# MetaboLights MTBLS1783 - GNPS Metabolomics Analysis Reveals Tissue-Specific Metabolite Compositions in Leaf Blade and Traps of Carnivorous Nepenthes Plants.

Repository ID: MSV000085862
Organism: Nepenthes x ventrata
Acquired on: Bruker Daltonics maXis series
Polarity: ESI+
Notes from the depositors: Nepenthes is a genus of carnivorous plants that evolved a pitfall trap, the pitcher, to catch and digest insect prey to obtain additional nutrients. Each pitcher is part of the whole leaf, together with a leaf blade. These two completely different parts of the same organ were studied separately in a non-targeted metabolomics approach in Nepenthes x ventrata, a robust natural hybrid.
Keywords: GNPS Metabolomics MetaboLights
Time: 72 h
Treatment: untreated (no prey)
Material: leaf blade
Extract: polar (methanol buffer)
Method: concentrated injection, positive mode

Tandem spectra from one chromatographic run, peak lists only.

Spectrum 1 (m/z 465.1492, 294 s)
<pre>
303.085 / 999
151.039 / 669
303.052 / 235
207.063 / 187
165.053 / 151
123.044 / 143
304.089 / 142
152.041 / 97
119.049 / 91
288.713 / 87
193.049 / 82
173.058 / 81
215.069 / 79
163.071 / 76
463.151 / 75
139.037 / 73
138.063 / 67
151.062 / 65
</pre>

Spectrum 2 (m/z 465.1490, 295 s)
<pre>
151.039 / 999
303.086 / 820
123.043 / 286
163.071 / 186
303.049 / 162
207.064 / 152
139.038 / 90
74.024 / 88
109.028 / 80
285.040 / 76
181.053 / 75
304.090 / 69
163.041 / 63
193.048 / 62
201.052 / 60
137.022 / 58
179.028 / 56
231.161 / 56
</pre>

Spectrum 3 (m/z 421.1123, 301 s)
<pre>
123.044 / 999
385.095 / 154
145.061 / 127
233.037 / 125
139.040 / 123
153.022 / 121
163.039 / 121
181.048 / 110
367.076 / 110
355.078 / 100
95.011 / 98
299.058 / 98
263.055 / 90
317.010 / 90
250.091 / 88
189.055 / 86
162.059 / 83
217.047 / 81
</pre>

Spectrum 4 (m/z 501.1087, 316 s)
<pre>
123.044 / 999
153.016 / 184
124.047 / 101
135.041 / 98
127.045 / 83
186.027 / 75
200.027 / 75
247.066 / 69
154.023 / 66
295.061 / 63
163.042 / 59
243.042 / 59
454.060 / 57
417.053 / 55
181.050 / 54
255.052 / 54
68.996 / 52
338.061 / 52
</pre>

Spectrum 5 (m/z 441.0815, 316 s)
<pre>
153.019 / 999
179.034 / 374
271.060 / 336
251.073 / 197
97.037 / 160
332.054 / 157
176.150 / 139
273.030 / 125
229.050 / 110
163.034 / 106
127.073 / 101
154.019 / 101
145.006 / 96
149.061 / 96
55.018 / 89
127.042 / 82
124.074 / 80
173.059 / 80
</pre>

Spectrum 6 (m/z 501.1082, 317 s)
<pre>
123.043 / 999
163.038 / 126
127.040 / 100
203.034 / 97
271.057 / 95
153.017 / 94
187.038 / 64
289.073 / 63
99.068 / 56
161.062 / 55
151.033 / 54
232.212 / 51
405.091 / 51
122.078 / 50
297.065 / 50
199.041 / 46
247.059 / 45
392.077 / 44
</pre>

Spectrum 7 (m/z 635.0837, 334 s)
<pre>
343.998 / 999
345.003 / 906
483.035 / 600
326.998 / 368
497.054 / 361
346.008 / 325
317.010 / 280
357.009 / 240
123.046 / 204
301.988 / 190
320.012 / 178
482.032 / 145
139.045 / 128
362.008 / 123
333.014 / 121
357.983 / 121
169.956 / 119
233.085 / 119
</pre>

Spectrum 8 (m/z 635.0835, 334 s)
<pre>
343.998 / 999
345.005 / 923
483.030 / 626
497.055 / 439
302.993 / 215
482.034 / 213
363.013 / 210
301.991 / 205
123.045 / 198
326.996 / 196
484.038 / 196
635.085 / 196
317.016 / 191
357.010 / 177
222.977 / 128
362.006 / 125
346.010 / 120
334.988 / 111
</pre>

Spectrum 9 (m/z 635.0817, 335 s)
<pre>
345.004 / 999
343.999 / 612
483.038 / 278
482.035 / 273
346.006 / 218
347.008 / 184
317.008 / 145
497.050 / 127
635.087 / 120
333.001 / 114
357.003 / 112
222.969 / 108
498.054 / 101
361.990 / 88
301.990 / 83
193.979 / 80
210.966 / 79
326.991 / 79
</pre>

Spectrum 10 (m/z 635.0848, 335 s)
<pre>
343.997 / 999
345.006 / 869
483.036 / 599
326.993 / 360
317.008 / 227
316.014 / 211
357.008 / 194
363.019 / 190
484.040 / 181
346.007 / 174
497.049 / 169
482.031 / 159
464.019 / 137
299.005 / 116
210.971 / 113
329.010 / 113
318.014 / 107
314.994 / 106
</pre>

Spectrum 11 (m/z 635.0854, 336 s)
<pre>
343.997 / 999
345.005 / 691
483.038 / 475
482.031 / 247
317.006 / 221
497.054 / 218
346.009 / 162
326.993 / 136
347.021 / 122
500.046 / 116
343.008 / 101
329.005 / 97
330.986 / 91
332.993 / 90
348.990 / 90
301.984 / 88
356.999 / 87
140.829 / 79
</pre>

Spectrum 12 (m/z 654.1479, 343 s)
<pre>
123.043 / 999
139.040 / 569
153.019 / 461
289.071 / 395
259.062 / 277
127.037 / 275
287.053 / 237
271.062 / 235
151.039 / 207
290.074 / 197
269.040 / 186
283.057 / 165
409.087 / 165
407.085 / 160
247.060 / 150
425.086 / 148
272.065 / 146
342.068 / 146
</pre>

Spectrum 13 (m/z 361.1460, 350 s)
<pre>
361.146 / 999
159.044 / 176
171.048 / 148
127.041 / 107
242.031 / 102
198.120 / 93
235.080 / 88
188.045 / 83
283.052 / 76
215.032 / 74
179.108 / 72
326.069 / 70
107.086 / 60
252.063 / 56
134.035 / 51
</pre>

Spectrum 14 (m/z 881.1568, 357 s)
<pre>
153.017 / 999
441.077 / 554
271.058 / 483
541.114 / 302
163.041 / 199
179.032 / 185
442.078 / 142
154.022 / 134
391.079 / 132
421.089 / 132
289.073 / 128
397.085 / 128
331.050 / 126
154.041 / 124
419.070 / 124
415.072 / 108
161.897 / 106
287.054 / 104
</pre>

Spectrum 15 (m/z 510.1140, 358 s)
<pre>
123.044 / 999
153.018 / 880
127.038 / 665
261.020 / 439
139.039 / 360
381.075 / 357
282.065 / 292
163.039 / 271
247.060 / 257
135.042 / 194
124.049 / 161
233.024 / 156
154.020 / 154
201.053 / 154
205.047 / 154
235.005 / 154
340.078 / 149
160.031 / 142
</pre>

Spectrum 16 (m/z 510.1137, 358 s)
<pre>
153.019 / 999
123.043 / 718
261.022 / 594
139.038 / 507
165.054 / 273
127.036 / 258
163.035 / 258
130.052 / 239
84.043 / 226
155.024 / 226
381.076 / 213
409.093 / 197
301.067 / 174
305.063 / 166
271.061 / 160
337.143 / 158
405.065 / 152
147.043 / 147
</pre>

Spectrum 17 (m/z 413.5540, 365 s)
<pre>
153.016 / 999
123.043 / 334
317.036 / 174
135.044 / 155
309.039 / 147
149.022 / 134
210.984 / 131
173.132 / 128
197.058 / 123
217.975 / 123
242.973 / 123
206.928 / 120
376.991 / 120
79.016 / 115
252.066 / 115
165.983 / 112
253.032 / 112
124.043 / 110
</pre>

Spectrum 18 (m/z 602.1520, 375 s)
<pre>
163.039 / 999
151.038 / 720
455.094 / 606
123.044 / 373
153.017 / 337
303.082 / 310
158.911 / 153
456.102 / 148
164.043 / 145
285.078 / 145
106.050 / 136
155.024 / 102
335.062 / 102
451.061 / 102
153.055 / 95
197.058 / 95
243.073 / 95
261.064 / 92
</pre>

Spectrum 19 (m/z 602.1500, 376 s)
<pre>
151.040 / 999
455.096 / 528
163.038 / 502
153.018 / 496
123.045 / 261
285.079 / 149
175.038 / 133
286.089 / 128
189.053 / 118
160.045 / 111
261.080 / 105
301.074 / 105
165.053 / 99
89.041 / 95
147.044 / 95
173.056 / 93
255.143 / 86
452.050 / 86
</pre>

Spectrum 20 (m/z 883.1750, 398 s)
<pre>
153.018 / 999
271.061 / 386
409.092 / 317
123.044 / 203
411.112 / 175
883.177 / 160
287.055 / 155
393.102 / 138
441.086 / 125
443.103 / 123
247.063 / 111
283.057 / 111
151.039 / 107
259.061 / 87
288.058 / 84
154.019 / 82
563.123 / 72
303.058 / 68
</pre>

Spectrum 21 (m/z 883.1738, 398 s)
<pre>
153.018 / 999
271.059 / 440
409.092 / 342
151.039 / 200
287.054 / 190
272.063 / 133
563.115 / 131
303.051 / 127
247.062 / 110
123.042 / 105
883.172 / 88
139.041 / 86
259.057 / 85
331.041 / 80
441.074 / 73
288.054 / 62
713.145 / 61
283.054 / 60
</pre>

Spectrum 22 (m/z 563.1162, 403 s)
<pre>
259.062 / 999
393.097 / 413
411.114 / 195
163.037 / 157
271.059 / 137
123.041 / 119
127.039 / 115
247.059 / 115
260.063 / 109
563.117 / 105
189.053 / 101
207.028 / 101
175.039 / 95
289.080 / 93
153.023 / 87
273.077 / 87
147.045 / 85
309.075 / 85
</pre>

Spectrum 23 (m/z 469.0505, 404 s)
<pre>
153.017 / 999
257.043 / 344
463.010 / 155
258.047 / 146
153.074 / 119
226.056 / 106
260.961 / 101
316.989 / 101
135.045 / 97
343.953 / 92
361.006 / 92
207.061 / 90
217.077 / 90
143.031 / 88
435.014 / 81
121.976 / 79
356.986 / 79
358.940 / 79
</pre>

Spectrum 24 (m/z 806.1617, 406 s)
<pre>
153.019 / 999
271.063 / 235
123.043 / 232
181.044 / 207
127.039 / 199
247.057 / 177
569.125 / 152
187.044 / 132
654.615 / 132
167.072 / 127
368.093 / 127
151.035 / 124
201.057 / 119
171.026 / 116
289.023 / 116
95.047 / 113
301.069 / 113
231.061 / 108
</pre>

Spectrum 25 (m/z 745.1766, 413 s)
<pre>
127.038 / 999
123.045 / 764
167.033 / 735
287.053 / 668
163.039 / 632
139.038 / 618
745.180 / 572
247.060 / 551
289.072 / 320
409.093 / 304
457.111 / 282
271.061 / 274
275.054 / 245
410.097 / 218
427.099 / 211
593.133 / 200
257.038 / 199
301.072 / 195
</pre>

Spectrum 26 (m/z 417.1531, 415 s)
<pre>
167.070 / 999
417.149 / 512
181.049 / 274
168.074 / 170
387.148 / 162
123.042 / 152
173.058 / 119
235.098 / 112
77.039 / 62
233.082 / 61
67.038 / 58
145.063 / 57
359.679 / 55
159.047 / 54
70.065 / 50
167.093 / 49
153.052 / 47
168.092 / 47
</pre>

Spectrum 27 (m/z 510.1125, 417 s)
<pre>
153.017 / 999
123.044 / 578
163.038 / 207
282.062 / 165
264.052 / 141
340.072 / 141
289.073 / 135
127.038 / 132
135.043 / 106
273.056 / 99
165.053 / 98
147.043 / 97
285.062 / 87
209.032 / 83
349.074 / 79
164.041 / 75
187.041 / 75
351.049 / 75
</pre>

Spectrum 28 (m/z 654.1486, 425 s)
<pre>
123.043 / 999
153.018 / 611
127.038 / 373
139.037 / 361
256.040 / 265
493.108 / 170
128.866 / 148
163.035 / 148
289.069 / 140
245.044 / 135
214.026 / 125
254.034 / 125
163.058 / 113
417.087 / 113
247.063 / 111
271.057 / 105
135.046 / 103
358.091 / 103
</pre>

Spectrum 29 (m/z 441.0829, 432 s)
<pre>
153.018 / 999
139.038 / 334
179.035 / 195
155.027 / 104
107.051 / 83
271.058 / 83
331.044 / 83
173.054 / 73
84.026 / 71
289.081 / 69
201.049 / 63
79.015 / 60
127.039 / 60
163.034 / 60
135.045 / 55
140.043 / 53
232.095 / 53
290.073 / 53
</pre>

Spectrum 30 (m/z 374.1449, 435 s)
<pre>
149.023 / 999
177.054 / 214
195.066 / 152
150.026 / 140
121.029 / 105
85.028 / 48
47.039 / 37
130.863 / 34
73.027 / 32
227.065 / 31
331.097 / 28
180.085 / 27
69.033 / 26
91.051 / 26
94.035 / 24
247.071 / 22
196.069 / 21
362.076 / 19
</pre>

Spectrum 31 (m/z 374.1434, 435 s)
<pre>
149.023 / 999
177.054 / 186
195.066 / 148
150.026 / 52
121.041 / 33
163.065 / 32
149.051 / 31
185.029 / 31
121.021 / 28
138.063 / 28
130.064 / 27
196.071 / 26
97.026 / 24
137.062 / 24
177.085 / 23
85.029 / 21
91.035 / 21
360.066 / 18
</pre>

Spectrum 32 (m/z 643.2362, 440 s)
<pre>
167.069 / 999
643.242 / 756
181.050 / 502
385.125 / 203
173.058 / 155
182.052 / 129
167.092 / 116
205.085 / 116
255.098 / 109
145.068 / 94
303.048 / 89
386.130 / 87
233.079 / 83
163.045 / 81
246.087 / 81
137.021 / 79
184.842 / 74
235.100 / 73
</pre>

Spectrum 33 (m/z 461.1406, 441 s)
<pre>
107.049 / 999
461.137 / 535
443.137 / 307
235.059 / 286
295.063 / 216
309.075 / 162
311.094 / 130
341.103 / 126
246.086 / 122
291.063 / 116
205.048 / 104
79.056 / 97
219.067 / 97
239.074 / 97
108.054 / 83
459.103 / 83
161.057 / 81
258.051 / 81
</pre>

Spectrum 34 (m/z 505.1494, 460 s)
<pre>
343.097 / 999
344.102 / 268
211.170 / 260
95.088 / 174
193.157 / 171
181.049 / 155
127.037 / 121
135.116 / 121
373.216 / 110
137.100 / 108
203.084 / 105
280.093 / 105
180.072 / 97
131.047 / 91
225.077 / 91
145.027 / 88
279.088 / 83
314.095 / 83
</pre>

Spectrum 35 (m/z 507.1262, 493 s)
<pre>
345.077 / 999
317.081 / 285
346.077 / 216
507.127 / 97
318.081 / 81
217.050 / 61
109.064 / 60
153.017 / 52
247.854 / 52
447.189 / 51
455.285 / 51
289.035 / 49
343.102 / 46
153.053 / 45
201.093 / 42
491.188 / 42
272.204 / 41
189.051 / 39
</pre>

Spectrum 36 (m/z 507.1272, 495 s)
<pre>
345.076 / 999
317.081 / 320
346.078 / 113
318.087 / 100
149.028 / 55
507.132 / 47
319.096 / 46
209.163 / 43
235.045 / 41
130.048 / 37
252.099 / 35
133.025 / 35
203.027 / 35
209.091 / 31
271.064 / 31
189.090 / 27
245.026 / 27
201.077 / 24
</pre>

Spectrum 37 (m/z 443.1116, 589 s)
<pre>
291.065 / 999
443.113 / 491
153.018 / 449
139.040 / 368
292.068 / 256
147.044 / 232
321.078 / 193
151.076 / 136
191.106 / 134
209.055 / 118
123.042 / 111
263.078 / 108
111.008 / 94
315.048 / 94
169.048 / 88
137.078 / 85
85.027 / 81
254.057 / 81
</pre>

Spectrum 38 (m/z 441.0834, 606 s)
<pre>
153.018 / 999
271.058 / 314
179.033 / 268
135.043 / 100
280.095 / 97
213.127 / 78
272.060 / 78
151.077 / 74
77.040 / 68
154.021 / 67
157.111 / 67
214.089 / 67
201.057 / 63
289.071 / 61
66.040 / 60
125.058 / 59
331.045 / 59
45.034 / 57
</pre>

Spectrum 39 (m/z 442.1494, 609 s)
<pre>
280.095 / 999
153.018 / 731
151.077 / 326
123.043 / 309
179.031 / 279
442.152 / 201
133.025 / 155
165.089 / 152
99.043 / 141
139.035 / 138
271.064 / 138
115.074 / 130
87.044 / 116
282.111 / 116
160.078 / 105
154.035 / 102
81.072 / 97
135.077 / 97
</pre>

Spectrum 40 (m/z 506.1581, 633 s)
<pre>
344.103 / 999
343.095 / 251
345.107 / 205
346.103 / 107
315.102 / 93
190.064 / 91
216.038 / 83
306.827 / 81
218.054 / 79
506.163 / 74
146.066 / 71
217.049 / 71
435.147 / 64
181.088 / 62
199.076 / 62
344.172 / 62
163.080 / 60
423.328 / 57
</pre>

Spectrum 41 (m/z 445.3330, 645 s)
<pre>
151.075 / 999
205.117 / 185
177.088 / 160
191.106 / 139
83.083 / 126
279.060 / 126
295.259 / 114
239.204 / 97
132.958 / 95
193.082 / 95
235.077 / 95
142.982 / 92
85.064 / 85
133.027 / 80
151.110 / 78
138.133 / 75
139.040 / 75
321.204 / 73
</pre>

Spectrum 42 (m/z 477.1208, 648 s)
<pre>
123.045 / 999
307.058 / 697
337.068 / 394
459.101 / 273
303.053 / 262
477.117 / 194
325.070 / 192
135.049 / 143
95.085 / 138
299.758 / 132
241.115 / 130
255.066 / 127
149.068 / 113
159.028 / 113
189.054 / 111
229.047 / 111
295.100 / 108
208.167 / 105
</pre>

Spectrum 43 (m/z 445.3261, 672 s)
<pre>
151.076 / 999
429.326 / 250
165.089 / 113
90.976 / 109
175.110 / 103
231.140 / 95
235.170 / 95
152.079 / 91
269.139 / 91
335.019 / 81
416.131 / 79
291.060 / 77
196.071 / 66
426.305 / 66
320.106 / 64
151.099 / 62
165.128 / 62
236.080 / 62
</pre>

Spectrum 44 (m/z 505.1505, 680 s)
<pre>
343.096 / 999
345.075 / 607
317.083 / 454
344.095 / 351
97.029 / 121
87.045 / 115
166.086 / 111
505.155 / 98
125.096 / 94
149.130 / 92
83.084 / 83
165.090 / 83
200.105 / 83
311.124 / 79
295.061 / 77
174.054 / 70
445.103 / 70
343.137 / 62
</pre>

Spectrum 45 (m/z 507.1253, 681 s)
<pre>
345.077 / 999
317.079 / 492
346.078 / 309
507.126 / 151
167.068 / 149
79.052 / 98
345.109 / 87
344.082 / 85
127.039 / 78
314.007 / 73
343.096 / 73
230.061 / 71
445.110 / 71
345.144 / 64
254.046 / 59
251.060 / 57
318.079 / 57
162.066 / 48
</pre>

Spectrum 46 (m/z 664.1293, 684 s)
<pre>
488.099 / 999
489.098 / 308
664.136 / 192
121.062 / 138
249.073 / 130
177.051 / 125
504.342 / 125
460.107 / 118
316.040 / 113
490.106 / 108
273.035 / 101
336.086 / 101
493.080 / 101
321.040 / 96
500.310 / 93
503.275 / 93
550.302 / 91
171.118 / 81
</pre>

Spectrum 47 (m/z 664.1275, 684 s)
<pre>
488.097 / 999
664.136 / 283
489.102 / 175
273.039 / 120
187.111 / 75
117.089 / 70
461.098 / 70
470.093 / 68
274.046 / 66
345.183 / 66
488.168 / 66
483.965 / 63
293.061 / 62
362.068 / 62
490.111 / 58
257.229 / 55
334.074 / 55
119.072 / 52
</pre>

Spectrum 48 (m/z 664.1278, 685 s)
<pre>
488.094 / 999
489.104 / 295
664.125 / 105
490.095 / 93
491.109 / 69
200.071 / 65
188.071 / 57
461.115 / 54
502.324 / 53
459.091 / 52
119.047 / 51
110.037 / 50
637.757 / 49
307.273 / 48
470.160 / 48
93.068 / 45
355.159 / 45
113.025 / 44
</pre>

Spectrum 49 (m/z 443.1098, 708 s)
<pre>
291.064 / 999
151.076 / 283
443.112 / 224
123.045 / 207
153.020 / 162
263.069 / 146
292.068 / 103
147.042 / 87
279.065 / 80
293.071 / 78
149.130 / 70
175.074 / 66
121.103 / 63
191.110 / 63
193.088 / 62
243.180 / 62
52.064 / 56
99.079 / 56
</pre>

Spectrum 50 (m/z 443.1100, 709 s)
<pre>
291.065 / 999
151.075 / 550
263.071 / 247
292.070 / 239
147.044 / 224
443.106 / 169
321.078 / 135
69.070 / 132
278.060 / 129
165.057 / 117
264.070 / 109
286.099 / 106
219.094 / 101
229.123 / 98
185.099 / 76
191.107 / 76
123.042 / 75
109.099 / 70
</pre>

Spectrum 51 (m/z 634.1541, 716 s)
<pre>
488.098 / 999
489.104 / 197
243.079 / 100
379.079 / 91
187.064 / 70
460.097 / 70
106.072 / 68
487.834 / 65
255.072 / 63
295.080 / 61
290.087 / 57
318.086 / 56
459.100 / 56
396.079 / 54
488.957 / 50
171.083 / 47
301.025 / 45
586.111 / 41
</pre>

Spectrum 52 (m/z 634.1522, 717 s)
<pre>
488.094 / 999
489.101 / 260
490.109 / 145
460.099 / 128
234.086 / 99
130.075 / 74
229.072 / 74
271.201 / 72
134.091 / 70
139.037 / 68
349.112 / 68
193.128 / 66
383.050 / 66
313.287 / 60
272.030 / 56
224.064 / 54
189.078 / 52
583.217 / 52
</pre>

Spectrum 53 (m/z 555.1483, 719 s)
<pre>
317.081 / 999
393.100 / 469
394.103 / 202
318.082 / 133
375.124 / 131
344.070 / 96
350.129 / 96
280.155 / 94
375.084 / 89
101.028 / 84
215.029 / 81
343.097 / 81
361.112 / 79
496.242 / 74
91.038 / 72
343.059 / 72
524.096 / 72
373.114 / 69
</pre>

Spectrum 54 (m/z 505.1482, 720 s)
<pre>
343.095 / 999
344.104 / 307
168.068 / 166
315.105 / 110
136.048 / 108
161.027 / 105
399.125 / 100
137.095 / 97
157.099 / 97
469.270 / 95
100.867 / 90
147.078 / 87
443.125 / 87
317.100 / 67
345.105 / 67
505.156 / 56
299.069 / 54
291.100 / 51
</pre>

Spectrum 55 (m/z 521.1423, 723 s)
<pre>
317.082 / 999
359.094 / 572
360.094 / 224
331.112 / 177
319.089 / 155
163.040 / 112
297.115 / 112
316.072 / 101
331.223 / 84
487.281 / 82
318.081 / 80
341.147 / 73
302.096 / 71
269.062 / 69
332.097 / 69
151.074 / 67
181.051 / 67
235.061 / 67
</pre>

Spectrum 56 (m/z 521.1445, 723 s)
<pre>
359.090 / 999
317.081 / 494
360.099 / 257
316.072 / 253
331.094 / 180
361.103 / 174
521.147 / 169
318.082 / 126
149.095 / 99
317.154 / 99
181.048 / 95
237.171 / 90
145.030 / 86
505.153 / 83
145.050 / 81
287.118 / 81
309.074 / 74
351.131 / 74
</pre>

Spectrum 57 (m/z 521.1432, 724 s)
<pre>
359.090 / 999
317.079 / 845
318.082 / 188
360.098 / 128
179.076 / 81
343.089 / 79
490.095 / 66
215.049 / 62
152.042 / 60
207.097 / 60
316.069 / 58
361.088 / 55
287.101 / 53
317.111 / 53
521.151 / 52
315.095 / 50
292.898 / 47
323.129 / 47
</pre>

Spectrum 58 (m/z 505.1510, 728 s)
<pre>
343.095 / 999
505.149 / 283
179.069 / 224
344.100 / 164
345.081 / 140
445.087 / 127
167.106 / 116
345.104 / 102
360.101 / 102
201.093 / 100
188.075 / 97
308.105 / 97
360.049 / 97
109.098 / 89
137.066 / 89
148.089 / 89
469.264 / 89
342.084 / 83
</pre>

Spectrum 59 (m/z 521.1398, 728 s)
<pre>
359.093 / 999
317.082 / 486
361.108 / 197
360.094 / 164
331.091 / 122
123.046 / 89
231.123 / 72
343.096 / 72
362.108 / 65
81.032 / 63
344.097 / 62
361.071 / 62
317.145 / 60
179.069 / 58
230.049 / 53
321.042 / 48
503.205 / 48
121.066 / 47
</pre>

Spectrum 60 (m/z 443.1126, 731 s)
<pre>
291.066 / 999
292.070 / 476
153.019 / 337
151.074 / 327
443.111 / 178
123.044 / 169
235.077 / 166
264.074 / 125
263.066 / 122
252.071 / 98
271.057 / 95
425.305 / 95
248.291 / 93
259.171 / 93
120.052 / 90
147.042 / 88
290.054 / 88
265.085 / 85
</pre>

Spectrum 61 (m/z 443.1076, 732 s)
<pre>
291.064 / 999
443.109 / 455
292.067 / 357
153.016 / 271
151.073 / 210
177.051 / 190
263.066 / 175
275.083 / 137
81.069 / 124
91.055 / 121
271.060 / 119
179.085 / 116
105.092 / 114
139.041 / 101
154.019 / 91
425.302 / 86
332.046 / 83
279.067 / 78
</pre>

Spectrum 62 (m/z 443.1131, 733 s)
<pre>
291.066 / 999
443.114 / 355
292.069 / 256
263.069 / 232
293.073 / 126
119.048 / 109
153.018 / 106
151.073 / 88
107.012 / 75
265.083 / 75
147.082 / 73
207.102 / 72
147.051 / 70
191.101 / 70
67.053 / 69
139.043 / 67
291.143 / 64
373.021 / 64
</pre>

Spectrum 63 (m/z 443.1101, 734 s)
<pre>
291.065 / 999
292.070 / 465
263.072 / 142
235.074 / 112
119.049 / 80
81.073 / 76
123.041 / 66
264.079 / 62
153.018 / 59
151.075 / 57
114.065 / 55
238.064 / 55
154.022 / 54
155.026 / 54
163.041 / 52
250.056 / 52
293.073 / 52
119.087 / 49
</pre>

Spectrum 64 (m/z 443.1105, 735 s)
<pre>
291.065 / 999
292.071 / 681
153.015 / 479
263.071 / 355
123.044 / 202
147.042 / 148
101.062 / 127
293.081 / 124
247.086 / 113
97.037 / 110
232.140 / 105
221.065 / 102
119.049 / 100
276.093 / 100
386.816 / 100
331.262 / 97
290.709 / 92
177.059 / 89
</pre>

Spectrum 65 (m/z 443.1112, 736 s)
<pre>
291.066 / 999
443.113 / 475
153.018 / 206
292.066 / 206
279.064 / 181
263.071 / 156
188.938 / 144
235.073 / 135
139.040 / 112
265.087 / 106
154.024 / 104
271.054 / 100
123.040 / 94
89.039 / 90
105.070 / 90
139.053 / 90
179.036 / 90
225.057 / 85
</pre>

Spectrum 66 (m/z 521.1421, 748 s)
<pre>
359.093 / 999
317.080 / 739
318.083 / 106
316.792 / 89
284.056 / 82
61.027 / 74
123.047 / 72
316.067 / 72
360.096 / 70
360.244 / 70
332.102 / 65
338.042 / 65
369.083 / 60
187.110 / 57
164.045 / 55
340.052 / 55
464.096 / 52
268.108 / 50
</pre>

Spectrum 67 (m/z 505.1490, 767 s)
<pre>
343.095 / 999
344.100 / 299
158.970 / 112
245.086 / 106
345.084 / 95
505.144 / 95
346.110 / 92
427.102 / 88
193.080 / 77
134.093 / 74
175.098 / 70
167.069 / 63
315.098 / 54
416.084 / 54
401.065 / 52
279.087 / 50
</pre>

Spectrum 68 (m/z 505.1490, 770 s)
<pre>
343.096 / 999
344.103 / 325
345.108 / 114
505.146 / 53
167.032 / 44
310.121 / 33
304.054 / 28
269.096 / 26
417.089 / 25
319.066 / 23
343.153 / 22
292.738 / 20
377.100 / 20
163.112 / 17
</pre>

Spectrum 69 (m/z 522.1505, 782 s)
<pre>
360.099 / 999
361.104 / 625
359.092 / 338
344.102 / 169
362.107 / 167
316.111 / 113
331.096 / 113
333.113 / 92
315.102 / 85
343.093 / 85
317.069 / 70
135.062 / 65
127.040 / 64
358.808 / 64
303.111 / 62
71.997 / 61
206.079 / 57
276.110 / 56
</pre>

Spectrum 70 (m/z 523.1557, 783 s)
<pre>
360.100 / 999
361.105 / 931
359.093 / 215
362.111 / 201
346.081 / 164
343.098 / 143
333.108 / 110
361.148 / 87
334.112 / 65
315.103 / 64
521.148 / 48
344.107 / 43
275.103 / 41
361.228 / 41
318.087 / 39
361.014 / 38
290.097 / 37
359.219 / 35
</pre>

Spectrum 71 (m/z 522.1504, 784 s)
<pre>
360.099 / 999
361.106 / 679
359.091 / 407
362.109 / 190
346.082 / 160
344.104 / 127
343.095 / 96
334.114 / 89
345.078 / 67
318.087 / 55
332.104 / 53
315.100 / 47
486.358 / 43
251.063 / 42
331.091 / 42
272.086 / 33
173.153 / 28
360.207 / 28
</pre>

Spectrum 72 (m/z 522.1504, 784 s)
<pre>
360.098 / 999
361.106 / 659
359.091 / 248
362.107 / 131
346.081 / 102
315.105 / 91
344.102 / 86
343.095 / 57
332.096 / 57
317.082 / 49
334.116 / 45
333.107 / 41
287.109 / 39
331.102 / 38
269.094 / 32
316.104 / 30
319.090 / 28
86.031 / 27
</pre>

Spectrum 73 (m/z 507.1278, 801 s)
<pre>
345.074 / 999
346.078 / 300
317.084 / 153
507.127 / 117
157.093 / 80
344.099 / 75
211.174 / 70
124.047 / 63
140.072 / 61
343.089 / 58
347.072 / 54
301.089 / 50
165.019 / 44
316.077 / 42
173.091 / 41
160.074 / 39
398.081 / 38
357.207 / 35
</pre>

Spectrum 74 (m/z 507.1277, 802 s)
<pre>
345.076 / 999
317.084 / 720
346.080 / 293
343.091 / 94
344.097 / 92
215.033 / 76
175.134 / 75
191.004 / 69
318.080 / 66
317.140 / 53
345.129 / 51
235.192 / 48
115.073 / 44
381.041 / 43
318.903 / 41
349.208 / 37
187.100 / 31
</pre>
